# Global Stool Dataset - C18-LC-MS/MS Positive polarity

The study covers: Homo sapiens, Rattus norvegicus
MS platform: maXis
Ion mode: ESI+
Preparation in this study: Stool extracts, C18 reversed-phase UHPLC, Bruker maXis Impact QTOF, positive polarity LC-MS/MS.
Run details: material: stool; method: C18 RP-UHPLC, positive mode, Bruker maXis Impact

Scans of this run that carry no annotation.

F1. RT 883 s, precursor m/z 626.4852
major: 125.993; 147.057; 152.085; 158.960; 180.115; 192.980; 208.113; 219.131; 233.085; 259.205; 261.143; 262.150; 280.123; 330.077; 331.103; 331.183; 332.231; 333.201; 333.231; 346.991; 349.257; 351.956; 416.004; 489.396; 512.149; 525.392; 563.527; 623.025; 623.374; 623.465; 623.550; 624.036; 624.377; 624.464; 624.547; 626.483

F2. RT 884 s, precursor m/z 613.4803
major: 319.225; 320.226; 321.242; 333.241; 613.483 | minor: 152.047; 179.002; 180.928; 187.146; 199.024; 217.006; 241.129; 293.247; 300.942; 309.100; 317.203; 318.207; 319.190; 323.248; 330.374; 333.194; 333.293; 334.242; 335.259; 345.234; 357.211; 415.218; 445.392; 525.272; 541.435; 552.507; 558.867; 585.492; 610.533; 611.372; 611.473

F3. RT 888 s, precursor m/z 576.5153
major: 334.244; 576.511 | minor: 98.958; 169.994; 199.147; 214.152; 223.208; 251.076; 265.178; 281.211; 291.236; 298.002; 305.185; 311.285; 323.034; 328.231; 332.143; 333.247; 345.286; 360.332; 369.158; 374.255; 424.116; 435.161; 443.214; 449.972; 452.206; 453.216; 469.013; 485.170; 495.175; 531.253; 536.433; 543.472; 574.376; 574.510

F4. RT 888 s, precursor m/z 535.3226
major: 135.134; 158.962; 162.998; 168.218; 184.888; 191.002; 213.045; 286.042; 309.814; 318.793; 319.862; 334.789; 336.854; 354.818; 397.806; 445.258; 451.791; 453.781; 469.783; 483.392; 520.541; 532.381; 535.325 | minor: 201.864; 242.929; 257.076; 270.238; 271.107; 283.071; 301.070; 307.794; 336.800; 340.153; 354.986; 361.796; 460.123

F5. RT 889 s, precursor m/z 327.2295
major: 158.967; 186.221; 203.882; 210.885; 215.888; 228.899; 230.864; 233.903; 238.880; 327.229 | minor: 126.968; 149.132; 167.017; 192.872; 194.868; 199.004; 212.881; 216.885; 217.882; 219.880; 222.870; 224.865; 227.016; 232.860; 235.893; 236.112; 236.897; 243.884; 245.885; 251.908; 252.913; 255.139; 261.890; 262.127; 286.079; 325.216

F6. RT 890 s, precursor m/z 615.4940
major: 317.210; 319.221; 321.243; 333.239; 613.478; 615.494 | minor: 49.006; 146.917; 179.186; 209.017; 226.960; 227.178; 247.123; 247.209; 261.230; 266.817; 272.736; 301.209; 315.228; 316.228; 318.210; 320.229; 322.241; 323.168; 323.256; 324.214; 324.258; 331.221; 388.418; 398.662; 414.352; 452.155; 479.319; 502.915; 560.515; 578.514

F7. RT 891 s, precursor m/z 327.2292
major: 115.965; 175.120; 187.083; 192.877; 193.873; 210.885; 215.893; 216.892; 217.877; 217.909; 220.867; 230.865; 233.900; 238.877; 243.888; 255.215; 261.893; 325.213; 327.230 | minor: 116.065; 133.992; 143.023; 158.963; 160.976; 175.860; 194.862; 223.862; 228.027; 229.893; 235.895; 243.921; 259.174; 262.893; 281.902; 284.203; 309.230

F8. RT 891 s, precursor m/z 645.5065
major: 645.506 | minor: 111.035; 160.037; 164.924; 177.119; 205.110; 223.122; 228.108; 327.220; 333.189; 333.252; 345.242; 347.228; 348.277; 349.235; 349.982; 351.245; 374.228; 375.972; 384.129; 386.990; 403.280; 408.313; 427.392; 441.487; 477.390; 511.209; 511.285; 554.379; 579.528; 601.452; 603.389; 622.170; 641.022; 643.395; 643.484

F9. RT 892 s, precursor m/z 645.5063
major: 643.491; 645.508 | minor: 154.052; 156.994; 164.932; 197.099; 239.299; 303.188; 315.695; 337.245; 347.213; 349.236; 351.244; 351.274; 367.365; 379.290; 380.259; 399.119; 407.165; 410.235; 429.252; 443.168; 447.282; 458.088; 513.688; 517.236; 526.754; 557.318; 572.321; 586.517; 589.341; 616.175; 634.582; 642.528; 643.037; 643.289

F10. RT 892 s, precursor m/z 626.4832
major: 126.067; 151.083; 180.111; 205.159; 225.149; 234.149; 255.054; 260.136; 261.145; 261.168; 276.188; 299.138; 317.237; 327.202; 331.232; 332.231; 333.233; 343.099; 347.254; 348.259; 412.941; 413.386; 473.367; 525.381; 547.130; 614.391; 622.549; 623.025; 623.374; 623.470; 623.547; 624.028; 624.377; 624.460; 624.555; 626.486

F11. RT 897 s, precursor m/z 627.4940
major: 331.102; 332.104; 625.480; 627.496 | minor: 95.091; 123.114; 158.963; 170.012; 209.121; 210.116; 255.053; 261.153; 327.256; 328.235; 333.191; 333.263; 343.104; 344.227; 345.257; 347.257; 363.243; 388.983; 444.357; 471.932; 474.303; 475.046; 517.918; 538.263; 542.018; 557.318; 578.615; 624.469; 625.291; 625.366; 625.412; 625.419

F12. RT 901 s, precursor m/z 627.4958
major: 317.203; 624.373; 625.408; 625.477; 627.494 | minor: 155.144; 158.963; 191.167; 214.161; 317.246; 318.236; 319.236; 320.224; 321.243; 321.268; 323.055; 332.096; 332.225; 332.962; 343.108; 343.740; 345.234; 348.247; 354.994; 363.296; 366.668; 409.261; 430.656; 437.391; 465.104; 465.284; 497.323; 541.407; 543.014; 569.229; 625.292

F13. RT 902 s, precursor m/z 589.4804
major: 293.209; 294.213; 295.224; 323.255; 589.479 | minor: 107.089; 116.076; 130.827; 130.934; 138.826; 147.919; 155.080; 203.049; 225.095; 245.230; 277.219; 295.273; 295.998; 296.230; 300.142; 305.873; 321.241; 321.284; 321.788; 322.237; 333.238; 334.265; 411.827; 413.264; 437.395; 449.083; 453.263; 497.935; 572.460; 574.625; 587.407

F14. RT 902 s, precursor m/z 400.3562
major: 172.130; 289.942; 303.095; 341.096; 384.107; 398.341; 400.356 | minor: 46.924; 95.083; 113.013; 137.068; 151.976; 154.973; 181.024; 190.097; 191.005; 195.106; 199.072; 203.029; 221.128; 227.136; 233.078; 235.938; 244.141; 245.175; 273.183; 284.252; 299.248; 304.907; 313.142; 353.184; 355.247; 359.218; 379.336; 384.323; 396.020

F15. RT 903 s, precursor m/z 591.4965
major: 293.210; 295.224; 323.255; 589.482; 591.498 | minor: 165.129; 184.035; 235.077; 255.714; 269.245; 272.136; 291.245; 292.233; 294.211; 295.171; 295.274; 296.229; 319.261; 321.246; 324.256; 329.735; 343.339; 358.177; 366.779; 367.266; 429.273; 447.345; 453.259; 455.874; 457.241; 460.081; 473.289; 475.662; 513.382; 589.023; 589.544

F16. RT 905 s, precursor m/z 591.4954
major: 293.211; 295.222; 296.225; 323.251; 589.481; 591.495 | minor: 75.950; 153.081; 167.143; 223.143; 252.047; 278.170; 289.732; 293.256; 294.214; 295.280; 309.198; 324.260; 325.299; 333.252; 373.302; 396.301; 404.702; 424.292; 447.316; 453.259; 453.733; 457.790; 471.263; 493.152; 495.259; 534.501; 588.314; 589.305; 589.426; 589.587

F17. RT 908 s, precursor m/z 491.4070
major: 319.261; 491.407 | minor: 69.909; 123.114; 126.065; 133.951; 152.820; 159.028; 176.902; 183.076; 196.149; 207.016; 221.066; 225.211; 238.073; 282.961; 301.149; 311.229; 318.793; 321.256; 350.179; 354.979; 358.166; 373.333; 404.814; 408.774; 423.145; 426.793; 431.272; 455.246; 455.776; 487.360; 487.952; 488.372; 489.253; 489.294

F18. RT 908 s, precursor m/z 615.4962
major: 319.224; 321.240; 322.242; 615.495 | minor: 113.974; 114.152; 120.085; 165.027; 165.098; 170.991; 179.961; 199.024; 208.147; 217.042; 279.080; 315.232; 317.236; 318.207; 320.229; 321.307; 323.252; 331.224; 331.871; 332.229; 333.241; 343.225; 357.278; 414.303; 421.214; 497.855; 550.273; 583.272; 598.166; 612.517; 613.329; 613.479

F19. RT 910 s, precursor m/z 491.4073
major: 319.264; 405.206; 491.406 | minor: 141.038; 158.965; 160.037; 175.997; 191.184; 195.148; 201.076; 217.027; 226.897; 259.213; 273.827; 305.254; 318.793; 320.268; 329.218; 336.807; 356.246; 363.789; 381.797; 394.242; 402.091; 403.216; 423.080; 424.885; 425.111; 426.789; 432.288; 453.273; 476.494; 488.371; 489.173; 489.313; 489.367

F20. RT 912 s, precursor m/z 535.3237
major: 173.037; 183.094; 243.086; 312.187; 363.792; 382.797; 426.794; 453.525; 473.362; 532.394; 535.325 | minor: 124.896; 160.964; 177.042; 233.073; 236.240; 265.248; 268.137; 269.970; 325.812; 330.999; 342.205; 351.232; 364.788; 375.105; 381.794; 395.075; 403.144; 408.795; 413.086; 446.257; 454.775; 471.789; 489.688; 493.209; 493.456

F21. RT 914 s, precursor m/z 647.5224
major: 158.957; 159.171; 235.074; 262.014; 298.036; 351.254; 412.190; 581.147; 587.537; 589.524; 591.457; 603.354; 621.411; 643.727; 644.517; 645.458; 645.505; 645.686; 647.521 | minor: 166.062; 169.086; 210.001; 231.108; 247.244; 305.157; 313.199; 317.212; 334.167; 351.199; 352.243; 374.239; 513.211; 517.421; 542.740; 571.470; 601.627

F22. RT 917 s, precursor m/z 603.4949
major: 194.125; 293.206; 294.211; 307.224; 319.247; 321.238; 544.186; 603.494 | minor: 91.053; 176.229; 232.060; 255.060; 266.243; 292.200; 308.231; 310.090; 322.230; 325.198; 325.223; 363.175; 375.167; 376.295; 385.345; 401.139; 423.137; 428.338; 431.261; 449.264; 450.107; 453.254; 510.912; 511.177; 513.314; 532.297; 572.092; 601.473

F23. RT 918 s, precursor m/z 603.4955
major: 145.845; 206.985; 233.152; 267.116; 281.208; 293.210; 294.213; 295.228; 307.223; 321.241; 345.231; 365.143; 370.993; 417.164; 453.521; 518.443; 594.224; 601.478; 603.492 | minor: 144.085; 158.961; 161.019; 164.917; 309.849; 321.146; 323.237; 331.216; 338.227; 347.250; 402.131; 437.216; 449.289; 454.262; 469.232; 521.185; 575.096

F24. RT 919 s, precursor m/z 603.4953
major: 198.988; 293.210; 294.207; 295.224; 307.218; 309.247; 321.249; 323.255; 431.276; 517.430; 603.495 | minor: 137.131; 152.067; 158.966; 192.864; 199.030; 284.109; 305.091; 338.275; 343.236; 347.324; 391.110; 394.976; 396.194; 399.048; 399.135; 446.664; 465.125; 477.115; 507.083; 532.454; 580.026; 583.435; 599.484; 601.480; 601.525

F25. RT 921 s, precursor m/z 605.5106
major: 158.963; 195.143; 293.207; 295.222; 309.240; 323.256; 603.377; 603.488; 605.512 | minor: 116.055; 119.085; 146.061; 167.930; 217.238; 225.065; 245.224; 253.124; 266.976; 287.149; 294.205; 296.220; 308.244; 320.267; 321.245; 322.277; 325.267; 327.217; 333.271; 363.179; 394.925; 471.388; 514.261; 539.430; 603.165; 603.432; 603.528

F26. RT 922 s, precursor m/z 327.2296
major: 126.966; 194.865; 202.869; 210.884; 215.890; 220.867; 233.898; 325.214; 327.230 | minor: 107.060; 115.966; 116.986; 118.968; 131.002; 135.968; 152.951; 168.993; 180.939; 184.037; 184.105; 192.871; 193.873; 197.136; 212.882; 216.887; 217.884; 222.126; 226.131; 227.047; 235.891; 238.879; 240.877; 243.889; 245.881; 263.891; 266.195

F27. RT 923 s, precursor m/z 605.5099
major: 293.210; 295.227; 309.239; 323.262; 603.409; 603.493; 605.511 | minor: 157.024; 174.124; 179.871; 183.062; 189.005; 221.229; 227.184; 296.220; 307.223; 308.238; 310.244; 311.240; 312.250; 321.279; 323.195; 324.261; 327.235; 329.255; 334.287; 347.251; 358.753; 400.725; 428.318; 432.272; 438.985; 453.246; 475.211; 481.406; 538.300

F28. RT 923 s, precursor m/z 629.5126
major: 152.077; 220.089; 318.254; 319.229; 321.240; 322.245; 323.263; 331.102; 335.291; 343.102; 344.117; 347.251; 348.253; 351.263; 393.307; 459.305; 483.008; 491.234; 507.732; 523.302; 541.436; 560.502; 561.487; 623.257; 626.487; 627.408; 627.494; 627.566; 629.508 | minor: 209.124; 310.914; 317.194; 331.014; 333.242; 346.159; 422.055

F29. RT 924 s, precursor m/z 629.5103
major: 184.072; 209.109; 319.224; 321.238; 331.106; 627.493; 629.508 | minor: 136.991; 158.958; 175.111; 184.885; 223.149; 231.976; 259.982; 320.231; 322.237; 327.242; 331.234; 331.275; 333.198; 334.236; 335.229; 347.262; 348.255; 401.271; 406.287; 422.353; 460.341; 515.289; 554.642; 560.490; 625.392; 626.327; 626.487; 627.243; 627.616

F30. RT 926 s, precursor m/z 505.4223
major: 327.225; 503.323; 503.363; 505.422 | minor: 129.985; 156.977; 158.973; 184.885; 195.134; 201.240; 215.029; 233.085; 236.112; 273.186; 276.740; 300.998; 301.139; 304.821; 305.046; 315.180; 326.214; 333.277; 338.147; 338.268; 350.175; 359.182; 363.353; 363.986; 372.170; 403.248; 462.356; 465.366; 477.389; 488.295; 492.547; 503.231

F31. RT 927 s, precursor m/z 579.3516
major: 158.966; 174.994; 184.078; 199.030; 236.054; 327.224; 341.162; 438.402; 449.833; 465.250; 468.295; 575.345; 576.424; 577.375; 579.351 | minor: 153.992; 164.919; 198.047; 227.091; 229.085; 299.204; 308.036; 311.162; 343.213; 409.161; 414.267; 416.796; 427.142; 428.260; 443.155; 453.250; 471.318; 513.932; 522.266; 522.497; 537.037

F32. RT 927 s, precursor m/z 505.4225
major: 317.148; 327.225; 333.275; 503.302; 505.422 | minor: 138.061; 195.138; 196.157; 201.155; 210.180; 230.984; 235.068; 255.060; 256.261; 266.977; 301.139; 327.281; 333.811; 334.279; 339.358; 346.188; 356.077; 360.147; 361.140; 367.141; 371.254; 372.224; 379.108; 402.039; 411.335; 434.055; 435.269; 436.357; 445.191; 485.212; 503.455

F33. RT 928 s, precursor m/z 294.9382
major: 112.989; 115.964; 116.965; 117.959; 129.998; 133.974; 185.968; 211.945; 229.958; 233.954; 235.099; 293.183 | minor: 99.950; 118.961; 119.958; 127.958; 135.972; 137.970; 146.118; 149.927; 155.087; 163.115; 167.083; 174.991; 195.998; 213.941; 226.942; 231.948; 236.154; 239.105; 241.123; 249.975; 254.283; 265.099; 278.120; 292.268

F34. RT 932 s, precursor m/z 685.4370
major: 685.436 | minor: 159.118; 184.985; 197.063; 269.895; 272.041; 319.226; 329.706; 365.353; 415.125; 418.274; 476.147; 496.251; 497.731; 498.183; 505.111; 538.669; 551.327; 551.416; 554.880; 563.874; 583.517; 597.029; 607.439; 609.385; 610.411; 613.854; 633.471; 634.327; 638.273; 656.138; 683.430; 683.549; 683.937

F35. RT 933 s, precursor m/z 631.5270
major: 133.087; 223.826; 246.255; 319.219; 321.241; 323.255; 331.104; 453.248; 486.149; 587.340; 628.971; 629.515; 631.529 | minor: 150.849; 158.965; 269.072; 320.228; 322.239; 329.240; 331.252; 333.274; 335.149; 347.254; 348.255; 429.172; 431.264; 438.997; 457.229; 465.224; 503.071; 521.439; 545.212; 610.701; 629.503; 629.603; 629.659

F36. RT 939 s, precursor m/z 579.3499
major: 327.226; 576.411; 577.463; 579.354 | minor: 121.082; 170.194; 188.080; 202.166; 261.236; 262.013; 268.815; 300.198; 314.386; 315.187; 340.714; 341.204; 343.225; 345.198; 349.242; 365.128; 373.231; 376.438; 396.265; 410.219; 443.147; 449.184; 451.238; 453.284; 454.267; 493.315; 561.135; 576.298; 576.465; 577.115; 577.301; 577.334

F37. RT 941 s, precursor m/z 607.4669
major: 325.211; 326.218; 327.226; 328.230; 402.119; 427.153; 473.315; 605.423; 607.469 | minor: 105.068; 122.051; 169.031; 236.197; 251.205; 261.223; 269.076; 279.232; 297.261; 301.204; 319.201; 325.259; 329.247; 349.270; 364.995; 365.318; 373.231; 405.334; 419.140; 425.275; 428.025; 530.904; 566.505; 579.878; 590.466; 604.510; 605.544

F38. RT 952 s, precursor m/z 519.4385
major: 319.259; 519.437 | minor: 141.057; 154.995; 176.089; 178.052; 183.033; 189.060; 191.178; 223.174; 246.065; 249.186; 261.108; 301.132; 301.229; 309.101; 316.996; 318.225; 339.179; 343.225; 345.201; 352.247; 370.201; 373.237; 386.263; 393.796; 395.118; 407.142; 443.800; 445.308; 453.266; 465.074; 490.912; 495.839; 517.068; 517.352

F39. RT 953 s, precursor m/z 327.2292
major: 98.978; 115.963; 117.959; 126.966; 127.971; 147.851; 165.121; 192.875; 194.871; 210.882; 215.891; 217.886; 220.868; 222.865; 228.898; 230.871; 230.887; 232.858; 233.898; 235.893; 236.896; 238.881; 243.887; 262.894; 263.894; 325.216; 327.229 | minor: 103.073; 119.050; 136.991; 140.994; 175.075; 211.884; 215.945; 251.910; 325.176

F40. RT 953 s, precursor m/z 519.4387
major: 160.032; 255.149; 319.256; 454.271; 476.573; 519.439 | minor: 107.087; 148.982; 178.046; 195.068; 213.138; 223.160; 224.973; 240.965; 264.071; 265.255; 270.159; 273.946; 279.039; 290.829; 315.207; 332.668; 347.177; 377.183; 414.312; 417.912; 452.303; 459.352; 459.817; 475.285; 477.832; 500.155; 516.351; 517.325; 517.395; 517.539
